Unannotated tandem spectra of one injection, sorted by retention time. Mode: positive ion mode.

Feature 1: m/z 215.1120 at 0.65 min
92.8713  5, 96.9631  4, 114.9459  6
116.9457  4, 124.0966  6, 131.9084  4
133.0354  4, 137.0070  4, 140.8930  4
149.9200  5, 154.9917  6, 158.9099  5
171.0451  6, 173.0813  9, 174.9351  7
176.9629  5, 183.0627  4, 193.9778  5
215.1105  100

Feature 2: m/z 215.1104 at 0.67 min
75.0130  5, 84.9279  8, 118.9537  4
126.9564  3, 127.9554  4, 140.8959  6
149.9009  4, 154.8987  4, 158.9063  2
159.9530  5, 172.0822  5, 172.9487  3
173.0856  6, 174.0902  4, 176.9131  5
182.9787  3, 190.8779  4, 194.9457  4
196.8983  5, 215.1133  100

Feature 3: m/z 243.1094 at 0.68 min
109.0757  12, 119.0373  11, 143.9755  8
145.0252  9, 158.0859  9, 173.0897  8
186.9639  8, 188.0996  10, 194.9649  5
207.0917  7, 220.9243  7, 224.8903  6
232.9171  8, 243.1113  100

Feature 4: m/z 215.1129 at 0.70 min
84.9304  5, 124.0130  7, 126.0169  6
130.9529  6, 133.0518  5, 133.9024  12
136.9113  7, 141.9339  8, 145.9709  5
158.9455  5, 169.9079  7, 172.9171  5
173.0867  16, 174.9298  4, 180.1091  8
180.9713  3, 198.1159  6, 215.1139  100

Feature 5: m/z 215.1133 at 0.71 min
92.0120  6, 131.9018  5, 133.9027  12
140.9001  3, 143.9686  3, 149.9180  5
150.9356  2, 158.0564  4, 173.0854  11
174.0877  7, 199.0934  4, 215.1105  100

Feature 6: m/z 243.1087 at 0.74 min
115.0098  3, 124.0172  3, 151.9412  2
157.0530  3, 158.0501  3, 160.9404  2
161.0512  2, 161.9275  3, 173.0858  3
173.9058  2, 174.0831  4, 175.0871  3
175.8702  2, 182.1279  3, 185.0666  4
198.0977  2, 199.9772  2, 201.0812  3
211.0635  3, 214.1004  3, 215.1107  12
215.1402  2, 215.9574  3, 216.1187  3
225.1632  2, 243.1087  100

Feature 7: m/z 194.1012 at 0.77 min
82.9015  10, 96.9683  16, 99.9571  11
116.9054  7, 117.9616  18, 130.9757  8
131.9276  8, 131.9801  9, 134.9784  10
135.0210  33, 148.9661  11, 150.9429  9
156.9950  15, 163.9724  13, 170.9690  7
173.9668  13, 194.0983  100

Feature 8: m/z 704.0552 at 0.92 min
82.9894  2, 84.9290  3, 86.0633  3
186.9463  2, 211.0183  2, 369.8869  3
393.9659  2, 442.7248  2, 444.8924  2
505.0205  3, 550.8760  2, 557.8754  2
558.8559  2, 559.1498  2, 591.7518  3
597.4241  3, 619.0220  2, 622.0265  2
638.8387  3, 642.5236  3, 644.0098  100
645.0148  24, 646.0568  2, 649.5798  2
656.7713  4, 684.0104  2, 684.1115  2
686.9736  2

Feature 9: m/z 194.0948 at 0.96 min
85.9307  25, 89.0292  32, 112.9641  23
130.9387  24, 130.9725  22, 132.9811  30
134.9188  18, 135.0195  100, 138.0785  33
145.9389  32, 146.9112  17, 147.0224  27
148.9843  26, 155.9523  34, 166.9603  18
176.9834  39, 183.0483  40, 189.0290  30

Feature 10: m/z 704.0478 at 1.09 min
82.9896  6, 115.0099  6, 185.8782  5
187.9284  4, 277.8759  7, 294.9085  4
326.8818  3, 338.0667  5, 341.7998  3
374.0809  5, 378.8185  4, 395.9877  8
411.9258  4, 464.6802  5, 467.8212  5
487.3512  5, 488.7969  5, 500.7668  4
518.7538  4, 572.9081  4, 592.8328  4
596.7869  4, 643.9318  4, 644.0132  100
645.0076  11, 679.9914  4, 685.9910  5
688.7795  5

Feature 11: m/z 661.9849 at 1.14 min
99.9578  6, 125.9647  9, 171.0088  4
248.9649  9, 334.8491  8, 352.9333  9
387.8722  8, 395.9628  5, 428.8026  4
446.8200  8, 475.9938  9, 477.9816  6
495.0053  8, 496.6768  8, 519.3210  10
519.7079  5, 526.8556  14, 561.2698  11
566.7993  8, 586.9223  5, 588.7997  7
592.7723  7, 614.1000  9, 622.0250  10
622.0637  7, 623.0329  7, 659.9900  100
660.0642  7

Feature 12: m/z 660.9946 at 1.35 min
115.0096  100, 227.9170  50, 261.9909  45
289.0244  55, 300.0214  51, 314.0701  49
331.9638  26, 381.0186  49, 422.7405  32
468.7202  43, 496.9283  28, 537.3264  39
558.6347  39, 576.6172  54, 576.8615  39
590.8188  58, 593.8135  35, 605.0980  47
616.6890  31, 622.0361  30, 642.1396  39

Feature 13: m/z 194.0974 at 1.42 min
89.0297  7, 92.9168  5, 100.9393  3
107.9292  4, 110.9493  4, 112.9634  6
118.9127  5, 135.0207  15, 136.8992  5
148.9654  10, 151.0615  5, 153.0677  5
158.9748  5, 160.0083  6, 164.9604  4
167.0514  5, 170.9449  13, 176.8737  3
176.9111  8, 176.9785  3, 177.0304  3
194.0990  100

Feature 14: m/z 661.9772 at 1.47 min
179.0506  8, 199.0021  8, 207.8990  8
277.0512  8, 277.8889  6, 279.8831  10
307.1724  6, 311.9398  7, 312.9187  6
354.9305  13, 371.1709  9, 375.9273  10
405.8863  6, 426.9626  7, 435.6721  6
480.8646  9, 488.8868  7, 569.9289  9
592.9244  7, 621.6965  6, 622.0226  44
630.7741  6, 631.1420  7, 636.4169  8
641.0034  6, 644.0139  9, 659.9881  100
661.9746  17

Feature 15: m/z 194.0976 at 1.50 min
83.9199  8, 89.0290  10, 92.9380  8
108.9360  4, 118.0468  6, 118.9169  8
124.9425  8, 130.9758  15, 135.0190  41
137.0004  14, 148.9656  11, 152.9310  7
164.9657  6, 166.9605  7, 169.9350  6
174.8783  9, 176.9614  8, 177.1065  7
182.0663  10, 194.0989  100

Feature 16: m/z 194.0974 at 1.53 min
84.9294  8, 107.0199  4, 109.9703  11
110.9501  8, 128.9618  7, 130.9803  9
131.0500  10, 135.0200  33, 137.0279  7
137.0856  7, 146.9554  7, 154.0990  9
158.9472  7, 164.9616  7, 170.9179  10
170.9468  9, 176.9587  7, 194.0993  100

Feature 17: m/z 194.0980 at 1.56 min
82.9004  7, 109.0404  6, 113.9105  10
118.9832  10, 130.9814  22, 134.9000  5
135.0188  72, 137.9360  9, 147.9400  9
148.0092  11, 148.0893  6, 148.9951  14
151.9397  10, 153.9299  9, 156.9451  6
162.9841  9, 167.0055  20, 169.9542  7
170.9608  16, 174.9695  6, 176.9140  7
177.0586  8, 194.0968  100

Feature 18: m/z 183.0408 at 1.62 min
97.9406  58, 98.9440  9, 113.9362  35
114.9370  6, 115.9510  6, 120.9291  4
123.0545  7, 124.9877  7, 131.9452  11
133.9371  10, 137.0349  8, 137.9253  7
140.0549  9, 141.9362  100, 142.9373  10
143.0652  8, 143.9391  7, 146.9606  11
147.9793  7, 156.0775  5, 158.9454  7
159.9476  70, 160.9677  6, 166.9618  9
168.9387  7, 177.9598  10, 183.0416  7

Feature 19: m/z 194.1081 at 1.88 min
78.0070  28, 84.9297  24, 94.9502  26
99.9582  17, 113.0222  42, 135.0197  100
149.0006  20, 152.9262  28, 152.9830  24
159.9440  19, 160.9736  32, 170.9700  26

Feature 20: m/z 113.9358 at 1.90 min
84.9284  11, 90.9162  9, 100.9119  8
113.9355  100

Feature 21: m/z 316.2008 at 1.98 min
81.0397  6, 102.0632  64, 115.0138  5
123.0936  7, 130.9766  6, 138.9253  9
150.9783  7, 165.0755  7, 200.1423  4
200.9211  8, 202.9129  7, 204.9133  6
212.8362  8, 220.8682  8, 232.8156  6
236.8136  7, 241.1437  5, 255.1194  8
260.9279  9, 264.9881  7, 269.0201  9
271.9340  13, 281.1721  8, 281.9410  7
296.9062  6, 299.0429  8, 309.8550  9
316.2027  100

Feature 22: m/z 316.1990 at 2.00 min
81.0379  5, 93.0434  7, 102.0629  22
115.0137  4, 115.9369  8, 123.0894  14
128.0784  7, 129.0287  8, 161.0702  4
170.9070  7, 183.0522  6, 184.1469  5
196.9224  7, 216.1055  6, 230.8779  20
248.9440  8, 250.9129  9, 271.9411  7
274.8861  4, 292.8738  5, 298.8881  8
316.2009  100

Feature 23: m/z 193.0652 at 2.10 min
83.0143  33, 98.9749  50, 108.9610  82
116.9315  27, 131.9821  48, 135.0187  39
152.9250  100, 152.9972  56, 164.0462  42
164.9675  59, 169.0635  56, 177.0726  42
188.9798  73

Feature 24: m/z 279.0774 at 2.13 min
86.9241  13, 90.9415  8, 108.0175  10
124.0601  9, 136.9089  5, 155.9178  8
155.9870  18, 158.9101  9, 173.9551  9
183.8908  12, 185.0006  7, 186.0147  9
189.9977  8, 204.0231  13, 205.0694  14
207.0385  11, 211.8856  13, 213.9080  10
214.0107  9, 218.8729  10, 226.9186  9
233.1207  12, 237.9690  6, 263.0562  6
263.8978  9, 265.0690  10, 279.0772  100

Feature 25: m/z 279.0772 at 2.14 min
84.9993  2, 90.9455  2, 92.0200  6
108.0164  10, 122.0421  2, 124.0603  22
155.9889  19, 156.9954  2, 166.9557  4
170.8809  2, 171.0077  2, 186.0119  17
189.0744  2, 192.0919  2, 194.8550  2
204.0267  7, 208.9963  2, 213.0955  4
213.9041  4, 214.8566  2, 215.1089  2
230.9284  2, 237.0852  3, 251.0481  2
252.8850  3, 253.8934  2, 265.8905  3
279.0783  100

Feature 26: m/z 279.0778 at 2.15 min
92.0203  5, 108.0175  6, 109.0202  1
122.0470  1, 123.0499  1, 124.0611  18
125.0635  1, 155.9888  16, 156.9931  1
157.9895  1, 186.0133  16, 187.0152  1
188.0054  1, 196.0633  1, 204.0246  21
205.0273  1, 206.0244  1, 213.0979  3
215.1115  1, 279.0784  100

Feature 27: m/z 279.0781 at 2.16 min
92.0197  5, 108.0171  7, 122.0449  1
124.0608  20, 125.0655  1, 155.9893  16
156.9928  2, 186.0135  18, 187.0153  1
204.0257  18, 205.0280  1, 213.0959  4
214.1019  1, 279.0782  100

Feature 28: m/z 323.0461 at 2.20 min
100.0081  11, 102.0601  9, 124.0578  6
125.0661  9, 130.9710  8, 130.9897  7
137.0719  7, 140.0435  10, 182.8816  16
192.8663  8, 199.9969  7, 206.9095  10
222.8647  7, 232.9101  6, 244.9969  13
246.9569  7, 249.1279  8, 256.8983  11
264.1128  12, 270.0315  13, 274.9036  7
276.8947  8, 284.1119  9, 289.9450  9
301.9144  10, 323.0463  100

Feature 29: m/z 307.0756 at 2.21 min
123.0534  11, 124.0615  26, 129.9532  4
136.8986  3, 145.9410  7, 156.9850  6
158.0015  4, 186.0139  9, 197.0664  4
204.0284  5, 223.0975  4, 241.0838  5
243.0435  5, 246.9122  4, 247.1565  4
249.9068  3, 255.9573  8, 265.8884  4
275.0259  4, 275.8930  5, 282.9033  5
287.0871  5, 288.9936  5, 290.1930  4
291.8972  6, 293.0955  7, 305.1506  8
307.0768  100

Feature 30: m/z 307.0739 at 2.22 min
97.0185  6, 120.0175  5, 121.0721  5
122.0433  7, 122.0673  5, 124.0599  7
130.9847  6, 143.0260  6, 148.0266  8
159.0647  6, 183.9843  8, 186.0125  10
187.0218  12, 203.0756  7, 230.8214  5
233.8420  5, 235.0804  5, 241.0932  9
247.0018  7, 254.9092  5, 276.8678  6
279.0369  7, 281.0003  5, 290.8770  6
302.9897  7, 304.9168  5, 305.0634  7
307.0743  100

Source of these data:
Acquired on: maXis
Study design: Evaluation of a fecal sampling kit by LC-MS, comparing swab storage solutions of 95% versus 100% ethanol. Kit components (swabs, solutions) and solvents were run as blanks alongside human fecal swab samples.
Run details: run type: blank
Study: 20200205 FecalKit LCMS Evaluation
Keywords: fecal, swabs
